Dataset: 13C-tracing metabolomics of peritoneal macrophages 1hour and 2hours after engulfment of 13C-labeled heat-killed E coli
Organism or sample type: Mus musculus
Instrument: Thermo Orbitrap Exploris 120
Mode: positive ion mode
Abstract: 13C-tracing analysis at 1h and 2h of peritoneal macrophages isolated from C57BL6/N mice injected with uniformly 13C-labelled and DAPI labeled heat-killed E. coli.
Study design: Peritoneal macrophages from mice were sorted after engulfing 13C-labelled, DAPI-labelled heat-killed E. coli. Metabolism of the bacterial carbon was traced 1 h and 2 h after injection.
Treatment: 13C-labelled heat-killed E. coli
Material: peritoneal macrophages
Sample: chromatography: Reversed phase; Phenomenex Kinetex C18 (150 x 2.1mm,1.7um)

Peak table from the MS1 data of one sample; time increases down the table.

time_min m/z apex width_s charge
2.90 417.334 2.9e5 5 1
2.90 426.218 5.4e4 3 -
2.90 200.093 7.2e4 9 -
2.90 165.077 6.4e4 12 -
2.91 163.098 5.2e5 6 -
2.91 466.329 3.4e5 6 -
2.91 760.578 6.5e4 2 -
2.91 189.113 6.5e4 6 -
2.91 182.140 5.7e4 2 -
2.91 540.447 5.4e4 2 -
2.92 716.552 8.3e4 2 -
2.92 488.311 6.4e4 5 -
2.92 485.360 1.5e5 7 1
2.92 123.965 6.2e4 23 -
2.93 120.026 5.4e4 11 -
2.93 463.377 1.7e5 10 1
2.93 413.324 4.7e5 2 1
2.93 226.180 1.2e5 2 -
2.93 672.526 1.1e5 2 1
2.93 188.979 8.0e4 40 -
2.93 228.196 7.6e4 1 -
2.93 408.309 6.1e4 1 -
2.94 407.353 1.7e5 19 -
2.94 186.981 5.0e5 79 -
2.94 397.383 1.0e5 6 -
2.94 726.059 6.7e4 36 -
2.94 461.398 5.8e4 12 -
2.95 426.394 6.8e5 5 1
2.95 391.357 2.5e5 5 1
2.95 774.543 2.4e5 13 1
2.95 628.500 1.9e5 2 1
2.95 505.387 1.4e5 16 1
2.95 500.431 6.3e4 9 -
2.95 401.266 5.9e4 10 -
2.96 573.413 6.0e4 35 -
2.96 113.017 2.7e5 33 -
2.96 449.361 1.9e5 8 -
2.96 142.134 7.7e4 4 -
2.97 584.474 2.4e5 2 1
2.97 454.426 2.4e5 9 1
2.97 112.520 1.2e5 2 -
2.97 270.279 6.5e4 2 -
2.97 430.337 6.2e4 14 -
2.97 459.381 1.3e5 8 -
2.97 369.384 6.0e4 20 -
2.97 450.364 5.6e4 8 -
2.98 540.447 3.0e5 2 1
2.98 776.560 2.8e5 20 1
2.98 447.345 2.7e5 6 1
2.98 545.403 7.8e4 2 -
2.98 79.029 7.2e4 58 -
2.98 605.476 6.3e4 9 -
2.98 424.350 6.3e4 4 -
2.99 228.196 1.3e5 2 -
2.99 532.413 9.1e4 5 -
2.99 244.191 8.7e4 2 -
2.99 226.180 8.7e4 2 -
2.99 185.989 8.1e4 67 -
2.99 496.421 2.8e5 2 1
2.99 501.377 1.7e5 2 -
2.99 112.520 1.3e5 19 -
3.00 87.092 7.9e5 1 -
3.00 183.160 5.7e4 4 -
3.00 553.390 5.0e5 11 1
3.00 452.395 2.9e5 2 1
3.00 531.409 2.8e5 6 -
3.00 377.341 6.4e4 6 -
3.01 457.350 2.1e5 2 1
3.01 854.570 1.3e5 11 1
3.01 825.483 8.6e4 52 -
3.01 413.324 2.4e5 2 1
3.01 408.368 2.4e5 2 -
3.01 226.012 1.2e5 44 -
3.02 433.365 4.0e5 4 1
3.02 393.373 1.7e5 3 -
3.02 778.564 8.9e4 20 -
3.02 391.342 7.1e4 2 -
3.02 498.415 1.3e5 18 -
3.03 369.298 1.6e5 2 -
3.03 364.342 1.4e5 2 -
3.03 526.447 6.6e4 35 -
3.04 393.206 2.0e5 2 -
3.04 507.403 8.9e4 10 -
3.04 181.108 7.4e4 12 -
3.04 165.077 5.7e4 5 -
3.04 357.147 5.5e4 11 -
3.04 97.076 1.1e6 1 -
3.04 110.071 9.7e5 2 -
3.04 112.087 8.8e5 1 -
3.04 111.092 8.3e5 2 -
3.04 101.071 7.1e5 2 -
3.04 140.082 4.2e5 3 -
3.04 101.035 4.1e5 6 -
3.04 99.092 3.8e5 1 -
3.04 167.129 3.7e5 2 -
3.04 138.103 3.7e5 2 -
3.04 155.129 2.9e5 2 -
3.04 113.107 2.8e5 1 -
3.04 140.118 2.7e5 1 -
3.04 109.076 2.2e5 2 -
3.04 114.103 2.1e5 2 -
3.04 152.118 2.0e5 3 -
3.04 129.066 2.0e5 3 -
3.04 125.107 1.8e5 1 -
3.04 98.071 1.8e5 1 -
3.04 131.082 1.5e5 5 -
3.04 107.061 1.5e5 1 -
3.04 137.082 1.5e5 1 -
3.04 142.134 1.3e5 2 -
3.04 415.188 1.2e5 2 -
3.04 139.098 1.1e5 6 -
3.04 96.068 8.5e4 11 -
3.04 127.087 8.0e4 6 -
3.04 222.171 6.2e4 8 -
3.04 233.151 6.1e4 4 -
3.04 195.160 5.9e4 5 -
3.04 96.056 5.7e4 5 -
3.04 108.056 5.5e4 4 -
3.05 795.574 2.1e5 15 -
3.05 754.536 1.6e5 4 1
3.05 477.393 1.3e5 5 -
3.05 441.334 1.3e5 11 -
3.05 395.220 1.1e5 2 -
3.05 876.552 9.5e4 5 1
3.05 740.557 8.1e4 2 -
3.05 561.413 7.3e4 15 -
3.05 798.542 7.3e4 21 -
3.05 575.429 6.7e4 31 -
3.05 858.598 6.4e4 5 -
3.05 415.393 6.2e4 6 -
3.05 589.444 5.6e4 11 -
3.05 121.064 5.5e4 4 -
3.05 685.436 5.4e4 2 -
3.05 830.568 9.8e5 2 1
3.05 816.589 5.6e5 2 1
3.05 790.573 5.5e5 2 1
3.05 487.376 2.7e5 18 1
3.05 501.392 2.3e5 8 1
3.05 503.371 2.0e5 19 1
3.05 519.403 1.4e5 25 1
3.05 742.573 1.3e5 2 1
3.05 538.520 1.3e5 8 -
3.05 80.618 1.1e5 6 -
3.05 499.376 1.1e5 27 1
3.05 792.554 9.9e4 10 -
3.05 515.371 9.5e4 25 -
3.05 802.536 8.9e4 4 -
3.05 560.502 8.8e4 10 1
3.05 814.573 7.8e4 2 -
3.05 89.395 7.8e4 2 -
3.05 444.405 7.5e4 4 -
3.05 833.651 7.5e4 5 -
3.05 476.380 6.8e4 13 -
3.05 796.526 5.8e4 13 -
3.05 728.521 5.6e4 1 -
3.05 518.322 5.5e4 1 -
3.06 517.387 1.4e5 33 1
3.06 816.553 1.1e5 19 -
3.06 521.419 7.9e4 18 -
3.06 351.326 1.5e5 6 -
3.06 76.039 7.8e4 12 -
3.06 85.040 6.8e4 6 -
3.06 484.366 5.8e4 1 -
3.07 438.394 8.9e5 3 1
3.07 375.323 1.2e5 3 -
3.07 489.405 6.5e4 4 -
3.07 466.426 2.9e5 4 1
3.08 344.262 1.2e5 3 -
3.08 464.410 1.1e5 4 -
3.08 535.399 7.6e4 3 -
3.08 476.416 8.2e4 3 -
3.08 435.420 6.5e4 5 -
3.09 410.371 1.5e5 12 -
3.09 469.365 1.2e5 3 -
3.09 353.341 8.7e4 4 -
3.09 470.457 7.1e4 4 -
3.10 794.570 3.5e5 18 -
3.10 475.412 2.3e5 10 -
3.10 435.382 1.7e5 4 1
3.10 247.167 5.6e4 2 -
3.10 411.383 1.5e5 12 -
3.10 407.436 6.9e4 6 -
3.10 393.336 5.8e4 4 -
3.13 702.544 5.8e4 19 -
3.14 817.557 6.5e4 24 -
3.14 370.277 7.0e4 3 -
3.15 473.397 6.9e5 8 1
3.15 730.568 7.3e4 2 -
3.15 711.505 7.1e4 2 2
3.15 496.473 9.6e4 11 -
3.15 114.074 7.8e4 11 -
3.16 449.397 7.6e5 5 1
3.16 689.493 1.3e5 2 2
3.16 393.373 1.3e5 6 1
3.16 457.287 1.1e5 2 -
3.16 409.404 1.0e5 7 -
3.16 479.269 9.9e4 2 -
3.16 686.542 9.1e4 2 -
3.16 429.373 7.8e4 8 -
3.16 206.140 1.6e5 1 -
3.16 453.430 9.0e4 10 -
3.16 417.409 6.1e4 11 -
3.16 691.970 5.8e4 2 -
3.16 170.092 5.8e4 5 -
3.17 101.035 3.8e5 2 -
3.17 180.124 1.5e5 4 -
3.17 176.106 5.5e4 3 -
3.17 839.563 6.5e4 36 -
3.17 147.984 5.7e4 19 -
3.18 409.368 5.1e5 6 -
3.18 669.957 1.0e5 2 -
3.18 456.405 6.8e4 5 -
3.18 447.382 2.5e5 12 1
3.18 667.479 1.8e5 2 2
3.18 642.515 1.3e5 2 -
3.19 442.389 8.3e4 4 -
3.19 536.468 5.5e4 11 -
3.19 645.466 2.5e5 2 2
3.19 531.258 7.0e4 2 -
3.20 628.195 4.5e5 2 1
3.20 425.399 1.7e5 4 -
3.20 491.421 1.6e5 2 1
3.20 598.489 1.5e5 2 -
3.20 647.944 1.5e5 2 2
3.20 633.151 1.1e5 2 1
3.20 353.341 8.4e4 5 -
3.20 468.441 1.1e6 5 1
3.20 405.373 1.2e5 7 -
3.20 508.435 8.7e4 7 -
3.20 510.415 5.5e4 6 -
3.20 407.388 8.6e4 8 -
3.21 466.426 3.0e5 5 -
3.21 623.453 2.8e5 2 2
3.21 625.931 1.5e5 2 2
3.21 134.071 7.6e4 6 -
3.21 351.326 1.8e5 6 1
3.21 554.463 1.6e5 2 1
3.21 613.182 7.4e4 11 -
3.21 218.140 6.4e4 10 -
3.22 96.056 5.8e4 12 -
3.22 601.440 3.5e5 2 2
3.22 172.115 2.6e5 2 -
3.22 603.918 1.6e5 2 2
3.22 107.061 1.3e5 3 -
3.22 473.103 8.2e4 2 -
3.22 183.124 5.5e4 18 -
3.23 510.437 1.8e5 2 1
3.23 496.436 1.8e5 12 1
3.23 471.105 1.6e5 2 -
3.23 419.352 1.3e5 4 -
3.23 540.462 9.1e4 17 -
3.23 830.649 9.0e4 8 -
3.23 204.088 8.3e4 2 -
3.23 515.392 8.5e4 2 -
3.23 740.556 5.5e4 6 -
3.23 229.120 5.4e4 3 -
3.23 210.171 5.4e4 3 -
3.23 177.077 5.4e4 4 -
3.24 484.436 1.4e5 11 1
3.24 467.410 8.2e4 15 -
3.24 269.248 7.2e4 5 -
3.24 610.185 5.1e5 12 1
3.24 479.410 1.1e5 14 -
3.24 552.462 6.2e4 18 -
3.24 579.427 3.5e5 2 2
3.24 581.904 1.8e5 2 2
3.24 471.366 1.5e5 2 -
3.24 524.468 1.5e5 30 -
3.24 466.410 1.4e5 2 -
3.24 533.419 8.0e4 24 -
3.24 176.106 6.1e4 3 -
3.25 371.163 1.0e5 11 -
3.25 422.384 1.5e5 2 -
3.25 427.339 1.4e5 2 -
3.25 832.665 1.1e5 8 1
3.25 395.352 8.4e4 4 -
3.25 661.466 5.4e4 4 -
3.26 559.891 2.1e5 2 2
3.26 452.410 8.4e4 13 -
3.26 557.413 3.8e5 2 2
3.26 457.365 1.3e5 23 -
3.26 531.439 8.5e4 36 -
3.26 554.478 6.7e4 28 -
3.26 693.455 6.4e4 1 -
3.27 828.552 2.1e5 10 1
3.27 437.399 1.7e5 4 -
3.27 612.181 1.6e5 10 -
3.27 856.583 1.5e5 8 1
3.27 371.358 1.3e5 10 -
3.27 522.451 7.8e4 15 -
3.27 507.440 7.2e4 14 -
3.27 460.385 5.7e4 8 -
3.27 844.519 6.2e4 38 -
3.27 415.393 6.1e4 4 -
3.27 525.471 5.9e4 28 -
3.27 814.573 5.8e4 7 -
3.27 361.331 5.7e4 2 -
3.27 854.569 5.4e4 3 -
3.28 535.400 4.6e5 2 2
3.28 537.878 2.8e5 2 2
3.28 140.068 1.7e5 11 -
3.28 383.313 1.4e5 2 -
3.28 378.358 1.1e5 2 -
3.28 685.436 1.1e5 10 1
3.28 538.483 7.7e4 20 -
3.28 526.484 6.9e4 18 -
3.28 524.371 6.9e4 14 -
3.28 475.376 2.1e5 5 1
3.28 202.109 1.3e5 2 -
3.28 538.446 7.2e4 18 -
3.29 470.420 1.1e5 6 -
3.29 284.295 2.3e5 2 1
3.29 365.341 6.2e4 4 -
3.29 513.387 4.4e5 2 2
3.29 179.129 2.2e5 12 -
3.29 219.135 8.0e4 19 -
3.29 247.167 6.3e4 2 -
3.29 195.160 6.1e4 14 -
3.29 182.140 5.9e4 9 -
3.30 515.865 2.1e5 2 2
3.30 301.075 6.7e4 31 -
3.30 519.440 6.0e4 8 -
3.31 491.374 3.5e5 2 2
3.31 543.402 8.9e4 28 -
3.32 114.074 6.2e4 8 -
3.32 493.852 2.3e5 2 2
3.32 169.145 2.1e5 15 -
3.32 208.156 1.5e5 12 -
3.32 175.098 1.4e5 5 -
3.32 310.310 1.1e5 2 -
3.33 154.117 5.6e4 12 -
3.34 469.361 1.9e5 2 2
3.34 471.839 1.8e5 2 2
3.34 498.452 2.1e5 10 1
3.34 545.418 1.1e5 44 -
3.34 510.452 1.1e5 10 -
3.35 503.407 4.7e5 5 1
3.35 502.395 7.3e4 15 -
3.35 156.113 5.4e4 9 -
3.35 481.425 1.5e5 19 -
3.35 100.063 5.7e4 5 -
3.35 876.662 5.4e4 1 -
3.36 87.092 1.1e6 7 -
3.36 140.082 4.2e5 7 -
3.36 541.121 2.8e5 6 1
3.36 142.098 1.5e5 6 -
3.36 139.098 1.1e5 13 -
3.36 449.826 6.5e4 2 -
3.36 130.134 6.1e4 5 -
3.36 557.095 5.6e4 5 -
3.37 176.106 6.5e4 14 -
3.37 519.139 9.5e4 6 -
3.38 97.076 1.1e6 7 -
3.38 204.124 1.4e5 10 -
3.38 543.117 7.6e4 6 -
3.38 385.178 6.8e4 8 -
3.38 249.182 5.4e4 8 -
3.38 218.140 7.0e4 19 -
3.38 177.077 5.9e4 24 -
3.38 129.102 5.5e4 4 -
3.39 179.093 2.5e5 6 -
3.39 167.093 1.4e5 13 -
3.39 166.097 1.1e5 8 -
3.40 101.071 8.3e5 4 -
3.40 163.098 6.7e5 10 -
3.40 101.035 4.9e5 6 -
3.40 167.129 4.1e5 14 -
3.40 99.092 4.0e5 2 -
3.40 115.050 1.9e5 4 -
3.40 131.082 1.9e5 7 -
3.40 175.098 1.8e5 2 -
3.40 190.109 1.7e5 16 -
3.40 515.407 1.1e5 10 -
3.40 148.087 1.1e5 5 -
3.40 170.092 9.1e4 16 -
3.40 461.398 8.7e4 21 -
3.40 156.077 6.6e4 21 -
3.40 117.066 6.1e4 10 -
3.40 493.425 5.4e4 5 -
3.41 221.151 7.1e4 24 -
3.41 123.092 5.8e4 11 -
3.42 685.204 1.7e5 15 -
3.42 154.098 1.0e5 19 -
3.42 222.171 7.0e4 17 -
3.42 164.101 6.8e4 8 -
3.42 205.145 6.6e4 7 -
3.42 193.108 6.5e4 8 -
3.42 209.103 6.3e4 14 -
3.42 482.457 8.8e4 13 -
3.42 744.583 5.9e4 2 -
3.42 687.201 5.7e4 15 -
3.43 175.098 1.3e5 2 -
3.44 459.381 2.8e5 8 1
3.44 700.558 5.9e4 2 -
3.45 441.355 1.9e5 2 1
3.45 465.394 1.3e5 25 -
3.45 284.295 1.2e5 2 -
3.45 686.201 1.1e5 12 -
3.45 472.384 7.5e4 28 -
3.45 749.532 6.7e4 18 -
